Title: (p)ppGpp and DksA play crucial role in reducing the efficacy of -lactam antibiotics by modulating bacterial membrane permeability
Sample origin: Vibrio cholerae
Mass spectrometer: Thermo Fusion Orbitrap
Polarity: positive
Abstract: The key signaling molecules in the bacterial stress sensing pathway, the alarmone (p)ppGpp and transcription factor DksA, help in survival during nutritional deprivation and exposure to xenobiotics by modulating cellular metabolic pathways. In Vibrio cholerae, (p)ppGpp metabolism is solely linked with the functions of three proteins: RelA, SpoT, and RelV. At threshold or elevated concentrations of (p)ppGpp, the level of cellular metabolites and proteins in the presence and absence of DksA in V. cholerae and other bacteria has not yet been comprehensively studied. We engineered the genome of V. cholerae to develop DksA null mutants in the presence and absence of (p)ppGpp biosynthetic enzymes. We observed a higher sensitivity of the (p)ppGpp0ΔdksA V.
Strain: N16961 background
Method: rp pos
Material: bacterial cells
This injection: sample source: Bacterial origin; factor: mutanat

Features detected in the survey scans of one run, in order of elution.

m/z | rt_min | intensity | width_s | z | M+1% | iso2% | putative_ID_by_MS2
132.1496 | 0.52 | 2.2e5 | 7 | - | - | - | Bis(3-aminopropyl)amine, C6H17N3 [M+H]+
301.1687 | 0.52 | 1.3e5 | 7 | - | - | - |
285.1911 | 0.52 | 9.5e4 | 5 | - | - | - |
84.9599 | 0.54 | 8.6e5 | 7 | - | - | - |
102.9705 | 0.54 | 7.3e5 | 7 | - | - | - |
119.0191 | 0.54 | 5.6e5 | 7 | 1 | 14 | 16 |
105.0035 | 0.54 | 4.9e5 | 7 | 1 | 15 | 16 |
72.0810 | 0.54 | 4.0e5 | 7 | - | - | - |
89.1075 | 0.54 | 3.9e5 | 7 | - | - | - | C4H12N2 [M+H]+
148.9759 | 0.54 | 3.7e5 | 5 | - | - | - |
116.9861 | 0.54 | 3.5e5 | 5 | - | - | - |
86.9929 | 0.54 | 2.8e5 | 5 | - | - | - |
101.0085 | 0.54 | 2.0e5 | 5 | - | - | - |
130.9653 | 0.54 | 1.8e5 | 5 | - | - | - |
132.9983 | 0.54 | 1.8e5 | 5 | - | - | - |
134.9966 | 0.54 | 1.6e5 | 5 | - | - | - |
133.0347 | 0.54 | 1.3e5 | 5 | - | - | - |
147.0139 | 0.54 | 1.1e5 | 5 | - | - | - |
162.9914 | 0.54 | 7.5e4 | 5 | - | - | - |
125.9863 | 0.54 | 6.9e4 | 5 | - | - | - |
151.0088 | 0.54 | 5.7e4 | 5 | - | - | - |
161.0122 | 0.54 | 5.5e4 | 5 | - | - | - |
145.0347 | 0.54 | 3.7e4 | 5 | - | - | - |
166.9863 | 0.54 | 3.7e4 | 5 | - | - | - |
147.1129 | 0.57 | 1.5e5 | 7 | - | - | - |
130.0864 | 0.57 | 3.5e4 | 11 | - | - | - |
239.1982 | 0.60 | 1.2e6 | 7 | 1 | 14 | - |
158.9641 | 0.60 | 9.9e5 | 7 | - | - | - |
297.2401 | 0.60 | 3.5e5 | 9 | 1 | 17 | - |
467.1020 | 0.60 | 2.5e5 | 9 | 1 | 32 | 18 |
283.2244 | 0.60 | 1.7e5 | 9 | 1 | 17 | - |
393.0832 | 0.60 | 1.5e5 | 7 | - | - | - |
155.0679 | 0.60 | 1.2e5 | 7 | - | - | - |
136.0734 | 0.60 | 1.1e5 | 7 | - | - | - |
309.2037 | 0.60 | 9.1e4 | 7 | 1 | 19 | - |
161.0937 | 0.60 | 6.9e4 | 9 | - | - | - |
255.1567 | 0.60 | 6.8e4 | 9 | - | - | - |
141.0887 | 0.60 | 5.7e4 | 11 | - | - | - |
175.1095 | 0.60 | 3.5e4 | 11 | - | - | - |
301.1411 | 0.60 | 3.4e4 | 7 | - | - | - |
216.9227 | 0.63 | 1.7e6 | 5 | - | - | - |
255.1721 | 0.63 | 7.4e4 | 7 | - | - | - |
144.0636 | 0.63 | 7.1e4 | 12 | - | - | - |
313.2140 | 0.63 | 5.8e4 | 7 | - | - | - |
80.9480 | 0.66 | 1.1e6 | 5 | - | - | - |
157.1700 | 0.66 | 2.1e5 | 9 | - | - | - | C9H21N2+
164.9300 | 0.66 | 9.8e4 | 7 | - | - | - |
142.9481 | 0.66 | 9.2e4 | 11 | - | - | - |
283.0190 | 0.69 | 4.9e4 | 7 | - | - | - |
148.0605 | 0.72 | 3.4e6 | 5 | 1 | 6 | - | C5H9NO4 [M+H]+
130.0500 | 0.72 | 4.1e5 | 5 | - | - | - |
98.9843 | 0.72 | 2.3e5 | 9 | - | - | - |
399.1446 | 0.72 | 1.6e5 | 5 | - | - | - | S-adenosyl-L-methionine, C15H22N6O5S [M+H]+
102.0551 | 0.72 | 9.2e4 | 5 | - | - | - |
118.0864 | 0.72 | 7.2e4 | 5 | - | - | - | C5H12NO2+
84.0445 | 0.72 | 6.7e4 | 5 | - | - | - |
198.0849 | 0.72 | 6.5e4 | 5 | - | - | - |
176.1030 | 0.75 | 1.8e5 | 5 | - | - | - | Citrulline, C6H13N3O3 [M+H]+
608.0890 | 0.78 | 2.2e5 | 11 | 1 | 21 | 4 |
391.1824 | 0.78 | 9.6e4 | 5 | - | - | - | C15H27N4O8+
490.1768 | 0.78 | 7.7e4 | 7 | - | - | - |
117.1024 | 0.78 | 7.6e4 | 5 | - | - | - |
178.1074 | 0.78 | 6.9e4 | 5 | - | - | - |
630.0710 | 0.78 | 6.3e4 | 11 | 1 | 20 | - |
115.0368 | 0.78 | 5.7e4 | 9 | - | - | - |
116.0708 | 0.81 | 3.9e5 | 7 | - | - | - |
235.0925 | 0.81 | 3.5e5 | 7 | - | - | - |
427.0953 | 0.81 | 2.4e5 | 5 | - | - | - |
162.0761 | 0.81 | 2.4e5 | 9 | 1 | 8 | - | C6H12NO4+
325.1130 | 0.81 | 1.7e5 | 7 | - | - | - |
315.5880 | 0.81 | 1.4e5 | 5 | - | - | - |
667.2293 | 0.81 | 1.1e5 | 7 | - | - | - |
630.1686 | 0.81 | 1.1e5 | 5 | - | - | - |
707.2219 | 0.81 | 8.2e4 | 5 | - | - | - |
161.0923 | 0.81 | 6.0e4 | 7 | - | - | - |
377.1303 | 0.81 | 5.3e4 | 5 | - | - | - |
283.1054 | 0.81 | 5.1e4 | 7 | - | - | - |
127.0391 | 0.81 | 3.7e4 | 9 | - | - | - |
268.0850 | 0.81 | 3.7e4 | 5 | - | - | - |
560.0792 | 0.84 | 1.0e6 | 7 | - | - | - | C15H24N5O14P2+
131.1181 | 0.84 | 8.7e5 | 7 | - | - | - |
365.1057 | 0.84 | 8.7e5 | 7 | 1 | 12 | 2 |
324.0593 | 0.84 | 5.3e5 | 7 | - | - | - |
360.1501 | 0.84 | 1.7e5 | 7 | 1 | 12 | - |
247.1289 | 0.84 | 1.6e5 | 5 | - | - | - |
381.0795 | 0.84 | 8.3e4 | 7 | 1 | 12 | - |
249.1081 | 0.84 | 8.1e4 | 5 | - | - | - |
649.2187 | 0.84 | 7.8e4 | 7 | - | - | - |
527.1584 | 0.84 | 7.7e4 | 7 | 1 | 23 | - |
582.0611 | 0.84 | 7.0e4 | 14 | 1 | 20 | - | C15H23N5NaO14P2+
219.0976 | 0.84 | 5.7e4 | 5 | - | - | - |
245.1132 | 0.84 | 3.6e4 | 5 | - | - | - |
157.0108 | 0.96 | 9.5e4 | 11 | 1 | 5 | - |
189.0734 | 0.99 | 6.5e4 | 14 | 1 | 9 | - |
165.0910 | 0.99 | 3.7e4 | 51 | - | - | - |
347.0252 | 1.02 | 4.6e4 | 11 | 1 | 15 | - |
79.0214 | 1.05 | 9.4e5 | 9 | 1 | 3 | 6 |
101.0033 | 1.05 | 2.6e5 | 9 | 1 | 3 | 5 |
231.6134 | 1.05 | 6.8e4 | 9 | 2 | 21 | - |
462.2196 | 1.05 | 6.7e4 | 9 | 1 | 17 | - |
277.1031 | 1.05 | 6.5e4 | 21 | 1 | 13 | - |
157.0352 | 1.05 | 4.7e4 | 7 | - | - | - |
247.1289 | 1.08 | 1.4e5 | 11 | 1 | 12 | - |
118.0864 | 1.11 | 3.8e5 | 9 | 1 | 6 | - |
156.0632 | 1.11 | 9.9e4 | 11 | - | - | - |
72.0809 | 1.11 | 8.8e4 | 11 | - | - | - |
349.0544 | 1.14 | 1.2e5 | 23 | - | - | - |
134.0813 | 1.14 | 8.1e4 | 12 | - | - | - | N,N-Bis(2-hydroxyethyl)formamide, C5H11NO3 [M+H]+
136.0618 | 1.14 | 7.9e4 | 9 | - | - | - |
152.0569 | 1.17 | 6.5e5 | 9 | 1 | 6 | - |
325.0881 | 1.17 | 9.2e4 | 9 | - | - | - |
148.0969 | 1.17 | 4.2e4 | 11 | - | - | - |
348.0707 | 1.20 | 2.0e6 | 14 | 1 | 11 | 1 |
364.0653 | 1.20 | 4.6e5 | 25 | 1 | 11 | 1 |
192.1594 | 1.20 | 1.9e5 | 12 | 1 | 10 | - | Triisopropanolamine, C9H21NO3 [M+H]+
174.0386 | 1.20 | 1.4e5 | 9 | 1 | 6 | - |
370.0524 | 1.20 | 7.7e4 | 18 | 1 | 13 | - |
711.1284 | 1.20 | 4.8e4 | 9 | 1 | 19 | - |
373.1056 | 1.20 | 4.0e4 | 14 | - | - | - |
499.1200 | 1.20 | 3.8e4 | 7 | - | - | - |
396.1127 | 1.20 | 3.4e4 | 5 | - | - | - |
249.1081 | 1.23 | 1.1e5 | 12 | 1 | 9 | - |
245.0632 | 1.23 | 1.0e5 | 9 | - | - | - |
113.0347 | 1.23 | 9.3e4 | 7 | - | - | - |
695.1336 | 1.23 | 6.2e4 | 9 | 1 | 16 | - | C20H29N10O14P2+
231.0975 | 1.25 | 5.4e4 | 14 | 1 | 8 | - |
139.0503 | 1.31 | 1.3e5 | 12 | 1 | 6 | - | C6H7N2O2+
308.0911 | 1.31 | 1.2e5 | 14 | 1 | 11 | - |
124.0394 | 1.37 | 2.4e6 | 9 | 1 | 7 | - | C6H6NO2+
150.0584 | 1.37 | 1.8e5 | 9 | - | - | - | Methionine, C5H11NO2S [M+H]+
220.0816 | 1.37 | 3.7e4 | 12 | - | - | - | C8H14NO6+
171.0264 | 1.43 | 3.8e4 | 11 | - | - | - |
80.0496 | 1.46 | 3.5e4 | 57 | - | - | - |
386.0473 | 1.46 | 3.4e4 | 27 | 1 | 14 | - |
123.0554 | 1.55 | 1.5e6 | 9 | 1 | 8 | - | Nicotinamide, C6H6N2O [M+H]+
215.0162 | 1.61 | 1.7e5 | 12 | 1 | 7 | - |
210.0608 | 1.61 | 5.0e4 | 12 | 1 | 7 | - |
245.0632 | 1.61 | 3.7e4 | 11 | - | - | - |
216.1706 | 1.61 | 3.5e4 | 14 | - | - | - |
165.0910 | 1.67 | 3.7e4 | 21 | - | - | - |
273.0844 | 1.70 | 6.5e4 | 9 | 1 | 12 | - |
137.0460 | 1.73 | 6.9e5 | 11 | 1 | 6 | - |
159.0278 | 1.73 | 1.8e5 | 11 | 1 | 6 | - |
295.0663 | 1.73 | 1.7e5 | 9 | 1 | 11 | - |
245.1132 | 1.76 | 5.3e4 | 18 | - | - | - |
130.0500 | 1.79 | 8.4e4 | 12 | 1 | 7 | - |
165.0910 | 1.87 | 4.2e4 | 25 | - | - | - |
158.1540 | 1.96 | 4.4e4 | 11 | 1 | 13 | - |
332.0755 | 1.99 | 9.2e4 | 19 | 1 | 13 | - |
248.0318 | 2.02 | 1.6e5 | 9 | 1 | 9 | - | Pyridoxal 5'-phosphate, C8H10NO6P [M+H]+
200.1757 | 2.05 | 1.3e5 | 12 | 1 | 11 | - |
85.1013 | 2.08 | 5.6e4 | 81 | - | - | - |
217.1183 | 2.11 | 4.3e4 | 16 | - | - | - | C9H17N2O4+
202.1802 | 2.14 | 1.7e5 | 16 | 1 | 13 | - | 4-Hydroxy-1-(2-hydroxyethyl)-2,2,6,6-tetramethylpiperidine, C11H23NO2 [M+H]+
101.0234 | 2.20 | 7.9e4 | 9 | - | - | - |
275.0075 | 2.20 | 5.9e4 | 9 | - | - | - |
141.0159 | 2.20 | 5.1e4 | 9 | - | - | - |
206.0482 | 2.23 | 4.1e4 | 14 | 1 | 12 | - | C7H12NO4S+
171.1492 | 2.26 | 1.8e5 | 11 | 1 | 10 | - | C9H19N2O+
102.9704 | 2.41 | 7.2e4 | 97 | - | - | - |
234.2428 | 2.46 | 4.0e4 | 315 | - | - | - | C13H32NO2+
148.9758 | 2.46 | 3.4e4 | 42 | - | - | - |
372.1059 | 2.49 | 3.4e4 | 216 | - | - | - |
182.0812 | 2.52 | 2.9e5 | 12 | 1 | 10 | - | Tyrosine, C9H11NO3 [M+H]+
102.9704 | 2.52 | 8.0e4 | 48 | - | - | - |
132.1021 | 2.61 | 3.9e5 | 11 | 1 | 9 | - |
372.1000 | 2.61 | 2.4e5 | 211 | - | - | - |
86.0966 | 2.61 | 9.5e4 | 9 | - | - | - |
165.0910 | 2.61 | 3.8e4 | 25 | - | - | - |
371.1015 | 2.64 | 1.0e6 | 225 | - | - | - |
297.0825 | 2.67 | 1.1e5 | 198 | - | - | - |
81.0700 | 2.70 | 1.6e5 | 505 | - | - | - |
445.1203 | 2.73 | 8.4e5 | 436 | - | - | - |
137.1327 | 2.73 | 5.2e5 | 514 | - | - | - |
153.1275 | 2.73 | 4.4e5 | 298 | - | - | - |
373.0982 | 2.73 | 1.7e5 | 225 | - | - | - |
447.1166 | 2.76 | 1.7e5 | 427 | - | - | - |
165.0910 | 2.76 | 4.1e4 | 9 | - | - | - |
223.0637 | 2.79 | 1.9e5 | 193 | - | - | - |
185.1648 | 2.79 | 1.7e5 | 14 | 1 | 11 | - | C10H21N2O+
89.0599 | 2.82 | 6.3e4 | 80 | - | - | - |
132.1021 | 2.85 | 7.6e5 | 9 | 1 | 7 | - |
86.0966 | 2.85 | 1.6e5 | 9 | 1 | 6 | - |
165.0910 | 2.88 | 3.6e4 | 11 | - | - | - |
80.0496 | 2.94 | 4.1e4 | 85 | - | - | - |
259.0925 | 2.97 | 6.7e4 | 14 | - | - | - | C10H15N2O6+
109.1013 | 3.03 | 5.8e4 | 317 | - | - | - | C8H13+
307.0833 | 3.11 | 3.2e5 | 23 | 2 | 21 | - |
613.1595 | 3.11 | 8.8e4 | 23 | 1 | 24 | 8 |
165.0910 | 3.14 | 4.4e4 | 14 | - | - | - |
446.1191 | 3.17 | 2.4e5 | 436 | - | - | - |
221.1537 | 3.26 | 4.7e5 | 227 | - | - | - | C14H21O2+
102.9704 | 3.35 | 6.7e4 | 55 | - | - | - |
85.1013 | 3.47 | 5.4e4 | 250 | - | - | - |
284.0990 | 3.50 | 8.0e4 | 7 | - | - | - | C10H14N5O5+
152.0567 | 3.50 | 7.7e4 | 9 | - | - | - | C5H6N5O+
165.0910 | 3.65 | 3.9e4 | 44 | - | - | - |
169.0472 | 3.73 | 9.1e4 | 11 | - | - | - |
314.0918 | 3.73 | 4.7e4 | 5 | - | - | - |
129.0547 | 3.76 | 4.0e4 | 7 | - | - | - |
